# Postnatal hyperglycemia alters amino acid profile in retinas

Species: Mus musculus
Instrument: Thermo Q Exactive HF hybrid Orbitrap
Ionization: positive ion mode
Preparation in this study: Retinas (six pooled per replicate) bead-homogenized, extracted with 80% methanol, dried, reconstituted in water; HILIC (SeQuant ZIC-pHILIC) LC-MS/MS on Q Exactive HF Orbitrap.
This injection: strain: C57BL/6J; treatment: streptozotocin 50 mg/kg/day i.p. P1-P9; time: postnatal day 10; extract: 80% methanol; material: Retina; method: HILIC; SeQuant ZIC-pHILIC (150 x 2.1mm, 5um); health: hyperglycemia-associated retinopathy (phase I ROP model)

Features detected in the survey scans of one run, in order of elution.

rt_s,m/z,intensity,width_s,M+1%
347,219.1339,3.5e4,39,-
348,557.1825,5.5e4,14,-
350,294.1000,3.2e5,24,12
350,119.0355,1.5e5,18,-
350,293.1035,1.1e5,20,-
350,271.5986,9.0e4,17,-
350,230.0844,6.2e4,20,-
350,275.1591,4.5e4,25,-
350,461.6214,4.2e4,21,-
350,450.0549,4.0e4,19,-
350,85.0767,3.8e4,7,-
350,244.1904,3.8e4,71,-
350,275.0044,3.7e4,17,-
350,157.0779,3.4e4,20,-
351,268.3413,2.5e5,10,-
351,267.8634,2.3e5,12,-
351,309.1300,7.5e4,14,-
351,67.1507,7.0e4,20,-
351,266.9019,6.9e4,17,-
351,268.4103,6.1e4,12,-
351,269.3132,5.9e4,21,-
351,109.0513,4.2e4,9,-
351,83.0472,3.8e4,69,-
351,353.4289,3.7e4,21,-
352,133.9987,1.2e5,18,-
352,268.4224,8.8e4,10,-
352,267.7866,7.9e4,19,-
352,312.0677,6.1e4,20,-
354,268.2608,1.5e5,17,-
354,213.0303,5.3e4,28,-
354,267.7981,4.9e4,9,-
354,164.0559,4.1e4,16,-
354,904.7867,3.5e4,25,-
355,272.0965,3.6e5,19,-
355,185.1106,1.9e5,31,-
355,271.1110,1.5e5,25,-
355,371.0812,1.4e5,31,-
355,160.0617,8.4e4,31,-
355,209.0412,6.6e4,24,-
355,320.2427,6.1e4,57,-
